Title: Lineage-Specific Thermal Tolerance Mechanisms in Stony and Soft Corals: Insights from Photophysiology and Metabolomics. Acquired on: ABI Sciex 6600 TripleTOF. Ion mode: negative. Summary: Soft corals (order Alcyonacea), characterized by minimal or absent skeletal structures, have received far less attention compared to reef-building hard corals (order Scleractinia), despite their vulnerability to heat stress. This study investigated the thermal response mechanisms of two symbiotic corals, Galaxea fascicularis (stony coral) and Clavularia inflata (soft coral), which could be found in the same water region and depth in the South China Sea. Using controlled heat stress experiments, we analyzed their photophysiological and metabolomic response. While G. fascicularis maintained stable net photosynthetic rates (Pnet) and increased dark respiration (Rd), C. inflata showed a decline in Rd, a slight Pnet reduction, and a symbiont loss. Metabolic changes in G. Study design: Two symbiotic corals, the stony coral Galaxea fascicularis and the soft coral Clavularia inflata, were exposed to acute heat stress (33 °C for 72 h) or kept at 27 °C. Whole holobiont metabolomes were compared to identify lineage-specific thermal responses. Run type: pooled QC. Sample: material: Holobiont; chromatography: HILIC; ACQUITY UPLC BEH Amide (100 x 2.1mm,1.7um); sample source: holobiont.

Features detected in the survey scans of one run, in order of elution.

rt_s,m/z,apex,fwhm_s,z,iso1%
124,230.997,5.1e6,21,-,-
124,248.582,3.7e6,9,-,-
124,231.016,2.2e6,18,-,-
124,84.009,1.9e6,30,-,-
124,102.010,1.7e6,40,-,-
124,195.025,1.5e6,17,-,-
124,464.315,1.4e6,5,-,-
124,243.992,1.3e6,22,-,-
124,304.812,1.2e6,24,-,-
124,290.078,9.0e5,6,-,-
125,214.018,3.7e6,14,-,-
125,538.212,1.5e6,11,-,-
125,136.015,1.4e6,73,-,-
125,406.126,1.2e6,31,-,-
125,523.255,1.2e6,6,-,-
125,929.527,8.0e5,12,-,-
125,518.370,8.5e6,5,1,34
125,94.005,1.4e6,41,-,-
125,666.499,1.2e6,3,-,-
125,124.999,1.2e6,44,-,-
125,95.984,1.1e6,13,-,-
125,147.031,1.0e6,35,-,-
125,610.233,9.7e5,9,-,-
126,497.167,1.3e6,5,-,-
127,157.062,1.2e7,6,-,-
127,129.019,6.4e6,16,-,-
127,241.072,2.3e6,10,-,-
127,308.037,2.0e6,6,-,-
127,492.310,1.8e6,10,-,-
127,363.180,1.7e6,15,-,-
127,88.004,1.6e6,44,-,-
127,112.004,1.5e6,7,-,-
127,1043.542,1.0e6,3,-,-
127,405.040,7.4e6,18,1,25
127,233.013,4.2e6,18,-,-
127,245.041,3.2e6,6,-,-
127,72.993,2.6e6,51,-,-
127,127.051,2.4e6,7,-,-
127,183.042,2.3e6,8,-,-
127,341.030,2.0e6,5,-,-
127,478.294,1.1e6,3,-,-
127,167.071,9.8e5,6,-,-
128,541.386,2.1e6,11,1,44
128,154.015,2.0e6,7,-,-
128,260.024,1.3e6,17,-,-
128,206.024,8.1e5,5,-,-
129,367.127,9.8e5,7,-,-
129,154.051,7.0e5,4,-,-
129,178.062,3.3e6,18,-,-
129,151.051,2.1e6,24,-,-
129,377.120,1.4e6,9,-,-
129,373.115,1.3e6,17,-,-
129,165.056,1.3e6,20,-,-
129,515.362,8.8e5,3,-,-
130,408.040,9.7e6,20,1,19
130,196.061,3.3e6,17,-,-
130,194.032,1.6e6,16,-,-
130,695.442,9.9e5,7,-,-
130,189.060,9.5e5,5,-,-
130,234.064,8.4e5,5,-,-
130,103.030,7.0e5,10,-,-
131,136.943,2.3e6,31,-,-
131,694.530,2.2e6,6,1,46
131,280.083,2.0e6,12,-,-
131,814.606,2.0e6,5,1,66
131,796.594,1.1e6,6,-,-
131,158.036,1.0e6,10,-,-
131,243.197,9.8e5,22,-,-
131,999.563,9.8e5,5,-,-
131,328.152,7.9e5,4,-,-
131,159.043,6.9e5,9,-,-
131,247.017,6.6e5,5,-,-
131,997.557,3.5e6,7,-,-
131,172.008,1.5e6,5,-,-
131,128.035,9.9e5,30,-,-
131,417.152,9.2e5,6,-,-
131,213.113,8.6e5,6,-,-
131,247.073,8.1e5,7,-,-
131,98.036,7.4e5,6,-,-
131,509.289,7.3e5,8,-,-
132,279.066,3.9e6,22,-,-
132,95.025,2.3e6,43,-,-
132,157.087,1.6e6,14,-,-
132,263.023,1.6e6,18,-,-
132,208.048,1.3e6,9,-,-
132,294.120,1.3e6,6,-,-
132,83.001,9.7e5,8,-,-
132,148.041,9.0e5,6,-,-
132,74.004,8.1e5,9,-,-
132,207.041,6.3e5,6,-,-
133,487.331,8.2e6,5,1,29
133,309.135,5.5e6,18,-,-
133,108.020,5.1e6,47,-,-
133,460.320,4.7e6,4,1,28
133,653.503,4.2e6,5,1,47
133,400.102,1.6e6,3,-,-
133,513.355,1.5e6,7,-,-
133,399.105,1.5e6,5,-,-
133,870.622,1.3e6,15,-,-
133,841.614,1.2e6,7,-,-
133,801.213,9.4e5,3,-,-
133,505.158,9.3e5,21,-,-
133,281.249,8.8e5,18,-,-
133,148.015,6.1e5,3,-,-
133,1070.560,5.6e6,17,1,46
133,666.498,2.5e6,4,1,43
133,342.034,2.2e6,11,-,-
133,104.025,1.4e6,44,-,-
133,969.526,1.2e6,5,-,-
133,558.365,9.9e5,3,-,-
133,886.618,8.5e5,11,-,-
133,794.518,7.4e5,7,-,-
133,237.089,6.9e5,7,-,-
134,418.021,1.4e6,9,-,-
134,234.016,9.7e5,18,-,-
134,784.514,9.5e5,16,-,-
134,72.009,8.7e5,32,-,-
134,669.413,7.2e5,9,-,-
134,495.400,7.1e5,3,-,-
135,93.009,1.3e7,40,1,6
135,240.019,1.5e6,20,-,-
135,126.056,1.2e6,47,-,-
135,320.053,1.1e6,5,-,-
135,499.339,1.0e6,4,-,-
135,254.055,9.1e5,9,-,-
135,132.082,7.7e6,12,1,12
135,205.062,3.4e6,17,-,-
135,176.072,3.0e6,11,-,-
135,164.002,2.6e6,11,-,-
135,188.398,2.4e6,24,-,-
135,331.115,2.3e6,8,-,-
135,841.602,1.6e6,3,-,-
135,359.100,1.3e6,15,-,-
135,242.176,1.3e6,15,-,-
135,142.051,9.7e5,7,-,-
135,133.016,9.0e5,21,-,-
135,493.191,7.2e5,9,-,-
135,379.082,7.1e5,3,-,-
136,214.072,4.8e6,33,-,-
136,203.083,2.3e6,11,-,-
136,227.997,2.1e6,46,-,-
136,798.611,1.5e6,4,-,-
136,842.595,1.5e6,10,-,-
136,144.057,8.5e5,15,-,-
136,953.528,8.3e5,14,-,-
137,190.018,5.3e6,7,-,-
137,240.052,1.0e6,11,-,-
137,344.146,9.2e5,4,-,-
137,84.028,1.2e6,37,-,-
137,222.041,1.0e6,7,-,-
137,555.240,7.0e5,3,-,-
137,151.015,6.8e5,3,-,-
138,330.083,5.0e6,7,1,19
138,312.073,3.4e6,7,-,-
138,919.561,2.5e6,3,1,48
138,862.539,2.4e6,3,-,-
138,936.577,2.3e6,3,-,-
138,268.083,1.7e6,9,-,-
138,497.325,1.3e6,7,-,-
138,253.093,1.3e6,32,-,-
138,1043.540,1.1e6,6,-,-
138,523.474,1.1e6,9,-,-
138,555.228,9.7e5,3,-,-
138,674.478,9.4e5,17,-,-
138,225.077,9.3e5,5,-,-
138,637.288,9.0e5,7,-,-
138,132.057,7.4e5,3,-,-
138,285.129,6.5e5,4,-,-
138,315.063,6.4e5,5,-,-
139,89.015,6.7e6,40,-,-
139,380.110,4.5e6,32,1,14
139,527.371,2.4e6,5,-,-
139,114.020,2.2e6,37,-,-
139,175.051,9.7e5,12,-,-
139,555.341,9.3e5,5,-,-
139,144.020,6.9e5,8,-,-
139,160.052,6.1e5,7,-,-
139,183.103,9.4e6,14,1,13
139,180.030,6.4e6,32,-,-
139,930.610,4.0e6,3,1,69
139,913.595,3.6e6,3,1,66
139,115.051,3.0e6,38,-,-
139,224.068,2.9e6,21,-,-
139,165.092,2.1e6,16,-,-
139,115.030,1.4e6,36,-,-
139,246.062,1.0e6,22,-,-
139,177.031,1.0e6,11,-,-
139,152.047,9.5e5,8,-,-
139,796.559,8.6e5,3,-,-
139,327.233,7.8e5,4,-,-
139,507.442,6.8e5,5,-,-
139,167.046,6.3e5,6,-,-
140,257.114,3.0e6,7,-,-
140,508.413,1.4e6,4,-,-
140,310.138,1.3e6,14,-,-
140,537.490,1.2e6,9,-,-
140,266.151,8.7e5,3,-,-
141,284.125,4.7e6,9,-,-
141,353.233,3.0e6,23,1,29
141,376.034,2.6e6,7,-,-
